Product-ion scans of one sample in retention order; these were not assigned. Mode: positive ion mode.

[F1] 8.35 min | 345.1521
Peak m/z I
1 80.9130 46
2 82.9230 31
3 91.0340 31
4 102.1181 16
5 123.0930 12
6 140.9650 7
7 188.9861 12
8 204.0070 36
9 208.9881 10
10 217.1040 7
11 219.0010 8
12 222.0831 100
13 224.7870 6
14 227.0020 6
15 242.9010 6
16 276.9320 7
17 286.9020 9
18 287.2470 7

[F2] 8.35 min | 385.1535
Peak m/z I
1 80.9670 60
2 90.9861 15
3 123.1240 26
4 135.0160 100
5 142.9841 27
6 148.9790 18
7 182.9620 16
8 191.0790 31
9 220.9920 16
10 223.0510 22
11 224.9470 33
12 227.0060 39
13 241.0850 15
14 269.0340 17
15 270.9520 36
16 299.0880 15
17 306.9470 16
18 328.8820 27

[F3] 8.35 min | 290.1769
Peak m/z I
1 80.9891 26
2 84.1090 9
3 90.9590 7
4 99.0720 7
5 101.9930 16
6 123.0900 30
7 143.1470 15
8 145.0160 16
9 148.0390 92
10 149.0701 100
11 162.0120 8
12 164.0201 10
13 166.0181 62
14 167.0630 61
15 168.0560 38
16 169.0800 7
17 202.1210 38
18 290.1811 30

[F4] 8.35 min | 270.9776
Peak m/z I
1 56.9901 4
2 80.9171 15
3 82.9910 11
4 88.0320 5
5 91.0090 6
6 104.9211 46
7 117.0440 10
8 123.0861 7
9 135.0251 100
10 142.0990 6
11 144.9491 11
12 197.0651 4
13 202.0660 5
14 203.0690 10
15 213.0630 7
16 220.8181 6
17 242.9330 6

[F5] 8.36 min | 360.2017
Peak m/z I
1 72.9411 10
2 80.8720 15
3 84.9651 10
4 99.1120 34
5 100.0820 15
6 102.1091 100
7 114.9681 10
8 123.1000 33
9 142.0921 24
10 146.0271 10
11 159.0130 63
12 162.9560 25
13 163.9491 9
14 176.1171 32
15 216.0970 68
16 219.0570 13
17 220.1510 9
18 260.0700 37

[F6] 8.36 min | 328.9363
Peak m/z I
1 80.9631 54
2 82.9490 19
3 91.0670 9
4 98.9670 66
5 105.0260 9
6 123.1451 16
7 135.0271 100
8 143.0350 18
9 144.9140 14
10 149.0260 8
11 162.9431 14
12 202.0811 12
13 203.0660 78
14 220.9471 15
15 242.8990 17
16 255.0850 13
17 270.7810 24
18 271.1181 19

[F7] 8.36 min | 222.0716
Peak m/z I
1 57.0271 4
2 57.9911 7
3 72.9881 86
4 74.9810 4
5 80.9960 7
6 91.0181 100
7 95.1141 16
8 102.1180 5
9 105.0691 6
10 123.0780 5
11 137.1010 4
12 142.9150 5
13 164.0011 6
14 175.1750 5
15 203.0730 6

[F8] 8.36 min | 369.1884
Peak m/z I
1 73.0180 7
2 80.9440 4
3 91.0250 10
4 96.8680 6
5 105.0370 11
6 123.0400 6
7 149.0311 93
8 167.0141 79
9 175.0661 7
10 225.0360 7
11 230.9230 8
12 233.0110 12
13 281.0780 16
14 283.0530 7
15 299.0440 100
16 301.1830 11
17 310.9980 6
18 327.0861 29

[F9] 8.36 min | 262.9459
Peak m/z I
1 64.9940 10
2 80.9430 53
3 82.9230 100
4 98.9991 9
5 122.0100 14
6 123.0580 10
7 132.9911 10
8 134.9850 66
9 144.8640 8
10 146.9540 12
11 162.9170 14
12 163.9140 27
13 164.8320 8
14 203.0661 44
15 205.1640 12
16 216.9780 11
17 221.0831 93
18 245.0450 16

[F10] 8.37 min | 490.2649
Peak m/z I
1 80.9400 24
2 82.9840 12
3 99.0580 75
4 102.0851 100
5 123.0121 21
6 145.0270 11
7 176.0010 15
8 184.0840 15
9 196.8611 11
10 198.8660 11
11 216.8991 12
12 246.1280 93
13 256.9430 12
14 348.7920 11
15 354.1740 11
16 360.2900 11
17 390.0300 19
18 390.3640 12

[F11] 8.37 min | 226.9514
Peak m/z I
1 55.0241 16
2 69.0220 28
3 69.9990 7
4 80.9790 14
5 83.0560 9
6 87.9891 22
7 91.0270 14
8 95.0530 10
9 100.0650 100
10 105.0041 9
11 108.0750 11
12 109.1230 7
13 114.1200 20
14 115.0130 11
15 122.9761 7
16 150.9630 12
17 160.9410 6
18 211.0960 9

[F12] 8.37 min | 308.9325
Peak m/z I
1 56.9471 9
2 59.0150 65
3 80.9280 38
4 82.9110 10
5 90.9370 52
6 105.0370 100
7 123.0510 31
8 134.8891 71
9 158.9100 7
10 172.9420 34
11 191.0011 38
12 223.0410 14
13 230.7710 10
14 240.9260 36
15 249.0700 33
16 250.8590 12
17 251.2210 8
18 291.0311 8

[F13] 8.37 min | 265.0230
Peak m/z I
1 57.0010 8
2 80.8840 100
3 83.0060 10
4 84.0760 8
5 99.0100 16
6 102.0080 21
7 123.0630 12
8 128.9290 8
9 134.9410 13
10 145.0020 21
11 148.9070 9
12 158.9441 16
13 176.9731 9
14 196.9061 7
15 202.0240 10
16 205.1060 8
17 223.0741 22
18 247.0961 9

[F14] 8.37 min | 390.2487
Peak m/z I
1 81.0320 8
2 83.9930 9
3 102.0370 43
4 111.0521 9
5 123.0320 18
6 135.0140 7
7 163.0861 6
8 176.1491 7
9 184.1111 10
10 201.9731 11
11 209.9330 9
12 227.9690 6
13 246.2490 6
14 249.0381 12
15 249.9101 6
16 284.9910 6
17 290.1740 29
18 390.2451 100

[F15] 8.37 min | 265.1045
Peak m/z I
1 56.9921 6
2 80.8980 100
3 82.9240 9
4 98.9740 13
5 102.1391 15
6 123.0551 11
7 128.8750 11
8 135.0850 13
9 144.9660 27
10 149.0240 8
11 158.9291 12
12 162.9020 8
13 196.9570 6
14 202.1410 7
15 204.9910 13
16 207.0551 7
17 222.8980 8
18 247.0820 7

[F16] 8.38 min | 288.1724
Peak m/z I
1 57.0221 6
2 74.0001 61
3 80.9161 6
4 82.9780 13
5 84.9760 22
6 99.0610 6
7 100.0840 10
8 107.9390 6
9 135.0011 7
10 147.0181 100
11 161.9521 19
12 164.0580 5
13 165.0420 71
14 176.0580 11
15 216.0891 6
16 219.9490 7
17 228.9750 6
18 270.1570 7

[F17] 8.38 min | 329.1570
Peak m/z I
1 80.9700 56
2 83.0340 12
3 98.9881 95
4 123.0451 28
5 134.9850 93
6 142.9630 11
7 145.0050 13
8 162.9040 19
9 174.9610 11
10 180.9431 11
11 183.0291 11
12 197.1980 15
13 203.0260 100
14 220.9500 13
15 222.0240 14
16 240.0020 12
17 268.9301 11
18 270.9001 42

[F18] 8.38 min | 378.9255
Peak m/z I
1 80.8710 100
2 82.9430 37
3 106.9350 11
4 123.0680 20
5 135.0880 39
6 142.9691 16
7 175.0660 17
8 184.8290 10
9 198.8840 12
10 202.0540 13
11 203.0011 10
12 216.1580 13
13 230.8930 10
14 242.9140 21
15 250.0981 11
16 260.0620 11
17 310.7920 12
18 321.0911 23

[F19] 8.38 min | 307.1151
Peak m/z I
1 80.9300 25
2 82.9831 15
3 91.0141 62
4 121.0220 50
5 123.1110 12
6 163.9871 12
7 165.1141 18
8 166.0220 16
9 168.9470 14
10 171.0350 71
11 187.0630 12
12 188.9620 13
13 191.0480 74
14 213.0161 15
15 228.9380 16
16 246.9131 18
17 249.0380 100
18 289.0570 18

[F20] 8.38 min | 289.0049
Peak m/z I
1 80.9540 4
2 90.9810 34
3 148.1120 100
4 166.1250 62
5 220.9070 5

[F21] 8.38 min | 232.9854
Peak m/z I
1 55.0470 26
2 56.9091 42
3 63.0220 23
4 81.0490 31
5 83.0221 48
6 91.0100 26
7 104.9650 100
8 106.9451 26
9 145.0741 27
10 152.9430 59
11 159.0460 31
12 163.0490 24
13 173.2140 30
14 175.0440 60
15 177.0140 63
16 187.0771 57
17 205.0760 31
18 215.1250 91

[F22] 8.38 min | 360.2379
Peak m/z I
1 62.0020 9
2 72.9300 10
3 80.9800 9
4 99.0070 23
5 100.0800 9
6 102.1070 100
7 115.1000 8
8 123.1190 31
9 128.1161 6
10 142.0370 14
11 146.0240 8
12 158.9820 44
13 162.9651 17
14 164.0100 9
15 176.0770 31
16 216.1040 63
17 220.0970 8
18 260.0730 23

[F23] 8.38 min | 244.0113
Peak m/z I
1 55.0710 65
2 56.9550 20
3 62.0580 16
4 72.9670 13
5 81.0640 22
6 83.1040 77
7 84.9891 73
8 87.1000 46
9 102.1171 76
10 103.0820 33
11 104.0201 36
12 123.0191 31
13 144.0850 100
14 159.9460 22
15 164.0070 39
16 176.1010 13
17 202.0910 21
18 226.0981 32

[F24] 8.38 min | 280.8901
Peak m/z I
1 56.8980 13
2 72.9551 24
3 81.0070 62
4 82.9390 100
5 90.9140 45
6 104.9710 24
7 117.0380 51
8 144.9180 84
9 162.9931 30
10 164.0101 20
11 165.0640 30
12 174.9100 17
13 213.0291 19
14 220.9960 42
15 222.9261 83
16 224.9441 15
17 263.1741 15
18 266.8900 40

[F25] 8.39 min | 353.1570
Peak m/z I
1 80.9530 100
2 82.9710 4
3 90.9840 96
4 104.9920 5
5 123.0721 5
6 148.9240 9
7 158.9200 38
8 202.1190 4
9 217.0380 27
10 226.9710 9
11 285.0140 4
12 293.0691 6
13 295.0620 6
14 353.1520 28

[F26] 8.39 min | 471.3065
Peak m/z I
1 80.9861 17
2 87.0450 8
3 97.0580 8
4 102.0431 46
5 103.0250 16
6 123.1220 51
7 133.0520 10
8 159.0391 8
9 164.9070 7
10 176.0500 11
11 184.0690 10
12 201.0441 9
13 210.0141 10
14 216.0470 100
15 258.1700 100
16 332.2350 12
17 372.0450 14
18 372.4050 21

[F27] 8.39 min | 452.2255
Peak m/z I
1 84.0750 13
2 98.9050 10
3 111.0081 6
4 122.9981 19
5 143.0200 6
6 159.0140 8
7 166.1450 18
8 176.1251 7
9 184.1091 5
10 201.9150 7
11 209.8691 8
12 249.1230 6
13 286.1800 6
14 298.1350 100
15 316.2671 5
16 393.7350 6
17 394.2820 5
18 434.1730 9

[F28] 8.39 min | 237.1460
Peak m/z I
1 56.9780 60
2 80.9730 48
3 83.0300 48
4 90.9560 100
5 94.9910 63
6 107.0981 42
7 109.0570 55
8 121.1000 70
9 122.9700 53
10 137.0340 45
11 163.1241 40
12 177.0311 46
13 179.0720 85
14 181.1040 51
15 191.0560 64
16 209.0251 45
17 219.2771 42
18 220.1060 77

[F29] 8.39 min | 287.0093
Peak m/z I
1 54.9280 7
2 69.0011 12
3 80.9221 23
4 82.9400 100
5 91.0260 39
6 99.0151 16
7 111.1060 8
8 123.0750 7
9 142.9760 6
10 160.9630 10
11 166.8800 20
12 189.0190 18
13 201.0780 9
14 208.8750 7
15 213.0320 7
16 218.9620 8
17 227.1730 6
18 268.9570 14

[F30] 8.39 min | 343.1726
Peak m/z I
1 80.9581 100
2 84.0620 10
3 91.0280 40
4 102.0800 18
5 104.9931 10
6 123.1610 39
7 143.0840 27
8 145.0410 17
9 148.9660 8
10 159.0060 16
11 163.0401 16
12 202.1111 30
13 216.0920 14
14 217.0980 20
15 220.1090 13
16 255.0790 8
17 256.8540 9
18 275.0090 8

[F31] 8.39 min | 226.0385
Peak m/z I
1 55.0191 26
2 73.0240 5
3 90.9911 100

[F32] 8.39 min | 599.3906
Peak m/z I
1 84.0291 12
2 102.0971 32
3 159.0201 4
4 166.1550 15
5 184.1931 96
6 202.1750 10
7 216.1120 98
8 242.1871 5
9 285.1340 7
10 298.2050 100
11 302.1700 25
12 324.1510 4
13 367.2491 4
14 385.2921 49
15 416.2270 7
16 459.2350 5
17 467.1730 4
18 499.3011 27

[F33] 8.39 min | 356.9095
Peak m/z I
1 80.8690 48
2 82.9510 15
3 91.0031 100
4 104.9921 23
5 123.1490 42
6 143.0260 54
7 158.9740 24
8 162.9790 11
9 184.1940 14
10 202.1110 35
11 216.1120 57
12 220.8590 88
13 240.7760 12
14 250.1610 22
15 270.9730 11
16 287.0960 15
17 288.9970 28
18 298.8860 28

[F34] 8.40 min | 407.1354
Peak m/z I
1 80.9461 28
2 82.9151 21
3 90.9070 18
4 102.0660 11
5 104.9940 11
6 134.9510 100
7 144.9480 18
8 202.9860 57
9 231.0051 14
10 242.8611 10
11 270.7140 27
12 271.0730 28
13 289.0630 22
14 290.8430 9
15 292.7890 20
16 334.6830 9
17 339.0400 24
18 349.1220 16

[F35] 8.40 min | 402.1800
Peak m/z I
1 80.9441 55
2 82.9901 22
3 91.0400 29
4 98.9761 100
5 99.9750 31
6 123.0280 34
7 137.0830 18
8 148.9510 30
9 171.0920 20
10 220.9750 26
11 222.0580 34
12 222.9890 23
13 225.0500 43
14 226.0961 68
15 239.1351 32
16 239.8860 33
17 296.0860 52
18 314.0551 21

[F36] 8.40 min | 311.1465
Peak m/z I
1 64.8830 9
2 73.0441 19
3 80.9950 11
4 82.9870 7
5 91.0520 22
6 123.0240 12
7 134.9660 36
8 164.9120 7
9 175.0470 30
10 184.9380 9
11 221.0831 72
12 225.0030 38
13 227.0780 7
14 230.9910 22
15 238.9910 100
16 242.9310 27
17 253.0850 15
18 270.9160 6

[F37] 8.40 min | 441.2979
Peak m/z I
1 80.9200 19
2 99.0650 100
3 102.0610 36
4 119.0190 5
5 123.1560 12
6 128.1080 4
7 140.0581 24
8 184.1111 23
9 202.9550 4
10 234.1561 5
11 315.1210 8
12 334.8720 5
13 341.2820 10
14 352.1081 39
15 383.0600 6

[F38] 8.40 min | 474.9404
Peak m/z I
1 80.9110 44
2 91.0680 25
3 123.0470 27
4 134.9241 100
5 144.9641 26
6 158.9170 38
7 203.0870 28
8 217.0310 38
9 221.0130 30
10 226.8870 30
11 240.8690 31
12 270.9271 86
13 278.9351 24
14 292.9090 34
15 304.8340 25
16 339.0351 31
17 360.9440 27
18 406.9961 29

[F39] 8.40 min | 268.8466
Peak m/z I
1 55.0111 29
2 80.9320 34
3 82.9290 18
4 88.9580 5
5 99.0201 100
6 132.9640 4
7 142.9400 8
8 180.9311 4
9 188.9200 37
10 208.9050 6
11 211.0720 4
12 250.9990 4

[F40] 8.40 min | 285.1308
Peak m/z I
1 80.9921 100
2 88.1230 6
3 90.9501 32
4 99.0690 7
5 123.0870 5
6 142.0650 6
7 143.0930 5
8 144.0370 5
9 148.9800 12
10 217.0610 7
11 225.0180 4
12 242.8290 4

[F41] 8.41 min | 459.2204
Peak m/z I
1 80.9660 11
2 91.0350 21
3 123.0750 27
4 135.0830 12
5 137.0351 15
6 149.0331 45
7 167.0320 49
8 197.0891 11
9 221.0830 63
10 225.0480 100
11 227.0110 14
12 239.0280 75
13 255.0510 18
14 264.9171 10
15 281.0751 19
16 295.2300 14
17 299.0240 73
18 369.2470 13

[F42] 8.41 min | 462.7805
Peak m/z I
1 80.9451 43
2 102.1391 52
3 134.0580 21
4 184.0390 22
5 202.1380 44
6 209.9430 19
7 216.1440 32
8 226.0071 22
9 234.2851 19
10 249.9921 23
11 260.0861 43
12 284.0900 30
13 334.7350 100
14 342.9960 30
15 345.9840 19
16 356.7780 34
17 361.0120 78
18 431.1670 52

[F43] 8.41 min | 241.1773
Peak m/z I
1 57.0780 11
2 81.0511 6
3 86.0160 81
4 99.0480 10
5 100.9780 13
6 113.9381 22
7 123.0931 11
8 126.0770 50
9 157.9641 83
10 158.9340 8
11 159.9491 36
12 164.0811 12
13 168.0230 35
14 175.9850 36
15 185.9930 10
16 214.0020 17
17 215.9991 100
18 233.9560 11

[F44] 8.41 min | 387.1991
Peak m/z I
1 73.0311 23
2 80.9530 81
3 91.0500 25
4 123.0950 53
5 134.9460 100
6 143.0380 49
7 149.0660 25
8 182.9610 37
9 191.0460 40
10 220.9930 34
11 225.0570 65
12 226.0950 22
13 226.9480 71
14 239.0701 28
15 240.9281 39
16 251.0050 26
17 255.1600 43
18 329.1060 39

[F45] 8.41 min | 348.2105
Peak m/z I
1 80.9290 17
2 82.9660 22
3 90.8960 9
4 105.0060 11
5 144.9440 17
6 147.0630 32
7 148.9600 9
8 174.9930 11
9 184.2041 96
10 185.1360 100
11 213.1020 12
12 229.0071 11
13 230.9190 34
14 232.9610 13
15 270.9720 12
16 288.9290 20
17 291.0540 19
18 331.3181 11

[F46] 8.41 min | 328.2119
Peak m/z I
1 58.0020 15
2 81.0861 40
3 84.0730 21
4 99.0640 23
5 101.9970 27
6 123.0971 84
7 143.1371 70
8 145.0200 28
9 158.9820 17
10 184.1081 17
11 186.9740 16
12 188.0920 14
13 202.1501 97
14 215.9890 20
15 221.0170 62
16 225.0831 35
17 228.0790 48
18 239.0860 100

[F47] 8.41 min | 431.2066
Peak m/z I
1 80.9671 10
2 90.9591 79
3 98.9721 30
4 107.0720 7
5 119.1170 43
6 123.1360 19
7 124.0881 13
8 135.0250 21
9 158.8920 100
10 175.9380 8
11 208.9331 9
12 210.9410 6
13 216.1950 90
14 217.0701 84
15 226.8801 89
16 360.9611 8
17 371.0630 5
18 413.2220 6

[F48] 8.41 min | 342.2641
Peak m/z I
1 56.9331 17
2 57.9510 11
3 73.0150 26
4 73.9910 9
5 80.9730 17
6 86.0570 100
7 91.0810 23
8 99.0520 15
9 99.9221 9
10 161.9790 14
11 200.9840 8
12 202.1200 12
13 218.0540 10
14 225.9920 14
15 267.9780 8
16 299.9590 34
17 323.9740 9
18 325.9341 14

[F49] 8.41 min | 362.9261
Peak m/z I
1 80.9690 6
2 90.9550 100
3 148.9921 6
4 158.8620 61
5 226.9601 11
6 305.0620 6

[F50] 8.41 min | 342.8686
Peak m/z I
1 80.9891 100
2 84.0260 5
3 90.9951 40
4 102.1111 6
5 105.0250 6
6 123.1240 22
7 143.0891 17
8 144.9601 8
9 148.9480 7
10 158.9770 11
11 163.0250 4
12 202.1151 17
13 215.1790 4
14 216.2050 10
15 216.9901 10

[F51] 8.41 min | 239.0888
Peak m/z I
1 56.9881 31
2 73.0080 47
3 80.9800 19
4 83.0600 17
5 89.0571 57
6 91.0601 96
7 95.0650 20
8 97.0541 16
9 98.9390 16
10 104.9540 36
11 109.0130 17
12 111.0541 17
13 121.1070 20
14 123.1110 40
15 133.0450 22
16 163.1160 16
17 165.0280 20
18 221.1080 100

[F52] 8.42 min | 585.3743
Peak m/z I
1 81.0220 11
2 84.1070 13
3 102.1171 74
4 123.1150 41
5 128.0570 10
6 166.0971 9
7 202.0921 74
8 216.1610 95
9 284.0820 100
10 285.2380 7
11 302.2940 14
12 324.0630 12
13 371.2490 82
14 385.1391 35
15 402.1720 19
16 449.3820 18
17 467.4361 9
18 485.2480 45

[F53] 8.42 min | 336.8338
Peak m/z I
1 80.9881 100
2 82.9530 50
3 90.9660 23
4 123.0880 11
5 140.9750 6
6 142.9410 25
7 160.9581 8
8 188.9250 6
9 200.9160 10
10 202.0641 6
11 211.0121 6
12 216.9241 10
13 219.0470 7
14 220.8950 11
15 221.2550 8
16 230.9450 15
17 268.9370 17
18 278.9790 22

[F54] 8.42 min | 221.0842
Peak m/z I
1 57.0120 6
2 73.0741 21
3 74.9940 7
4 80.9820 4
5 91.0220 20
6 93.0640 13
7 96.9070 5
8 107.1080 5
9 123.0550 4
10 135.0860 5
11 149.0070 100
12 163.0421 4
13 177.0421 9
14 181.1040 4
15 205.1310 20
16 208.9581 6

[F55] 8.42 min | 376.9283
Peak m/z I
1 81.0270 100
2 82.9660 14
3 90.9461 23
4 105.0011 25
5 123.0200 13
6 134.9991 18
7 142.9611 7
8 158.8900 15
9 172.9280 17
10 190.9110 8
11 196.9290 9
12 202.9680 9
13 240.9120 20
14 249.0590 12
15 258.9650 8
16 281.0291 7
17 299.0090 10
18 319.0240 7

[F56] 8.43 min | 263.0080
Peak m/z I
1 64.9490 14
2 80.8680 71
3 85.0410 11
4 105.0160 10
5 109.0820 14
6 123.0191 17
7 134.9580 68
8 144.9800 23
9 147.0150 16
10 162.8910 23
11 164.0460 19
12 164.9970 12
13 175.1080 13
14 203.0331 58
15 205.0421 20
16 217.0861 10
17 221.0941 100
18 245.1550 22

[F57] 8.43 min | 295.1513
Peak m/z I
1 57.0220 6
2 73.0220 16
3 81.0640 10
4 90.9911 100
5 102.0830 11
6 123.1340 15
7 143.0150 8
8 158.9391 24
9 193.0540 4
10 202.1240 15
11 216.1640 8
12 225.0161 80
13 226.9700 17

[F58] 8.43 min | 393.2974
Peak m/z I
1 81.0400 83
2 84.0680 35
3 88.1050 24
4 99.0610 39
5 102.0800 79
6 123.1130 100
7 142.0070 39
8 143.0821 44
9 176.1330 23
10 184.1500 27
11 193.1740 54
12 199.9161 23
13 202.1020 99
14 209.1930 24
15 216.0571 64
16 250.1760 23
17 287.1481 34
18 302.2671 24

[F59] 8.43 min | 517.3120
Peak m/z I
1 102.0810 100
2 123.0990 51
3 197.1531 17
4 200.1490 56
5 216.0341 15
6 221.0870 37
7 225.0430 36
8 237.1011 15
9 239.0680 53
10 257.1270 45
11 302.1600 41
12 328.0830 18
13 381.0300 28
14 384.2630 19
15 449.3840 89
16 459.3020 23
17 470.3760 17
18 499.1970 16

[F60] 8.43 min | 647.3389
Peak m/z I
1 80.9460 14
2 83.9740 6
3 101.9910 7
4 123.1030 29
5 176.0970 7
6 202.0891 8
7 216.0571 100
8 254.9111 7
9 256.7760 6
10 298.1161 8
11 386.2500 14
12 433.1040 77
13 443.1400 5
14 449.4860 6
15 453.1810 12
16 511.1380 11
17 589.2411 5
18 600.3680 10

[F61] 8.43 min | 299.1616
Peak m/z I
1 56.9411 6
2 80.9171 11
3 82.9850 6
4 90.8760 4
5 105.0660 18
6 117.0600 10
7 135.0441 6
8 162.9420 8
9 165.0350 16
10 240.9970 5
11 281.0840 100

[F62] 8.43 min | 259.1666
Peak m/z I
1 57.0261 19
2 58.0140 19
3 81.0441 100
4 101.0450 18
5 110.9181 11
6 118.9871 13
7 133.0791 17
8 140.8781 16
9 142.8860 15
10 157.9761 10
11 159.0620 34
12 161.1441 12
13 185.0391 13
14 190.9821 47
15 201.0140 13
16 212.9960 17
17 214.9821 27
18 241.0300 19

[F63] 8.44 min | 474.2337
Peak m/z I
1 102.0001 6
2 123.1000 33
3 159.1020 14
4 164.8630 4
5 176.0610 10
6 209.9951 4
7 216.1320 100
8 220.0290 5
9 242.2290 7
10 260.1461 70

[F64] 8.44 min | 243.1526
Peak m/z I
1 54.9341 4
2 56.9471 18
3 57.9810 4
4 62.0160 13
5 66.9840 5
6 81.0181 23
7 83.0431 6
8 84.0751 12
9 85.0770 16
10 102.1021 100
11 102.9861 10
12 116.0410 6
13 123.1661 43
14 143.0211 31
15 145.0650 12
16 169.0381 4
17 193.1140 17
18 202.0520 32

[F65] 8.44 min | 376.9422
Peak m/z I
1 80.9781 100
2 82.8661 13
3 90.9911 29
4 104.9881 33
5 123.1340 10
6 134.9560 25
7 143.0270 9
8 158.8551 14
9 172.8980 12
10 191.1020 12
11 193.1081 9
12 200.7910 8
13 240.8610 25
14 249.0000 14
15 258.8000 11
16 280.9910 10
17 298.8920 12
18 318.9800 9

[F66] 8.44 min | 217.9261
Peak m/z I
1 44.9290 7
2 54.9661 6
3 76.8951 7
4 81.0150 17
5 83.0110 5
6 84.0611 5
7 85.0481 7
8 98.8891 4
9 100.0601 100
10 100.9051 10
11 110.8791 8
12 111.9670 17
13 154.9790 8
14 155.9570 19
15 174.1010 14

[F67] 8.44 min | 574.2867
Peak m/z I
1 81.0110 9
2 123.1020 44
3 133.0790 7
4 142.9830 5
5 159.1070 40
6 176.0131 12
7 210.0231 5
8 216.0571 90
9 242.0271 9
10 256.3141 7
11 360.1690 100
12 386.2281 6
13 433.1020 7
14 442.2160 8

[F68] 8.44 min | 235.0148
Peak m/z I
1 56.9730 95
2 68.9421 5
3 81.0740 12
4 86.1230 19
5 91.0330 4
6 94.9560 8
7 98.9720 7
8 101.0700 8
9 102.1161 21
10 123.0640 24
11 161.0330 5
12 163.0490 4
13 165.0180 4
14 175.1130 7
15 177.0791 7
16 179.0701 100
17 189.1010 4
18 217.1631 9

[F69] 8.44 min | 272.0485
Peak m/z I
1 57.0160 8
2 58.0500 100
3 81.0230 16
4 99.1190 5
5 102.1130 6
6 104.9810 5
7 115.0650 9
8 123.0741 42
9 135.9061 6
10 140.1411 16
11 143.1140 6
12 144.9881 7
13 163.9841 13
14 201.9510 9
15 213.9160 8
16 254.1571 8

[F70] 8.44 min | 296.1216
Peak m/z I
1 56.9910 5
2 59.0010 6
3 70.0150 5
4 73.0220 25
5 73.9860 8
6 80.9330 7
7 86.9881 5
8 90.9990 54
9 92.0181 13
10 159.9001 16
11 210.1090 11
12 216.1720 5
13 225.0570 50
14 226.0110 100
15 227.0150 16
16 227.9630 16
17 253.0700 23

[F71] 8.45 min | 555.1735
Peak m/z I
1 80.8990 42
2 102.0700 45
3 105.0730 41
4 158.9050 34
5 216.1420 71
6 216.8720 83
7 227.0150 55
8 240.9340 100
9 248.9300 37
10 292.9040 67
11 298.2070 93
12 341.2101 61
13 350.9990 42
14 371.0500 42
15 418.9271 44
16 423.2981 71
17 487.2550 38
18 497.2661 43

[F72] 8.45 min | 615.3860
Peak m/z I
1 80.9510 25
2 102.0810 47
3 123.0830 56
4 184.2121 21
5 200.2140 35
6 202.0740 17
7 213.2230 15
8 216.1411 100
9 232.1550 11
10 246.2481 22
11 256.1810 11
12 284.0220 11
13 314.1760 21
14 371.1411 35
15 383.1741 11
16 401.2540 59
17 515.2070 51
18 555.3251 11

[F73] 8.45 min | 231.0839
Peak m/z I
1 56.9961 11
2 64.9431 100
3 80.9030 50
4 82.9781 15
5 84.9360 11
6 90.9340 11
7 95.0150 11
8 101.1280 10
9 105.0161 67
10 121.0910 13
11 145.1050 10
12 148.9470 11
13 162.9261 17
14 171.0980 20
15 185.0400 17
16 189.1551 11
17 203.0160 15
18 213.0300 18

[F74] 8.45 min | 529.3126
Peak m/z I
1 81.0420 12
2 84.0300 11
3 102.0730 100
4 123.1210 24
5 184.1830 36
6 216.0450 11
7 222.9660 11
8 228.0820 13
9 260.0600 11
10 341.2500 10
11 346.2250 14
12 382.1350 12
13 389.0810 15
14 412.9300 10
15 429.2390 49
16 469.1270 20
17 471.3360 12
18 511.2401 29

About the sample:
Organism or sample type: Homo sapiens
Mass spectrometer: Orbitrap Eclipse
Study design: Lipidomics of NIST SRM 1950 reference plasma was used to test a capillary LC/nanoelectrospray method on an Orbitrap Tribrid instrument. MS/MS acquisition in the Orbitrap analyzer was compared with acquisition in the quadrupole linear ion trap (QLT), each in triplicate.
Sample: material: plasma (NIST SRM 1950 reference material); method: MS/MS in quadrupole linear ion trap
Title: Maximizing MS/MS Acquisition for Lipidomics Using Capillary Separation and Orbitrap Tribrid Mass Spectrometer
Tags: lipidomics, nanoLC, tribrid instrument
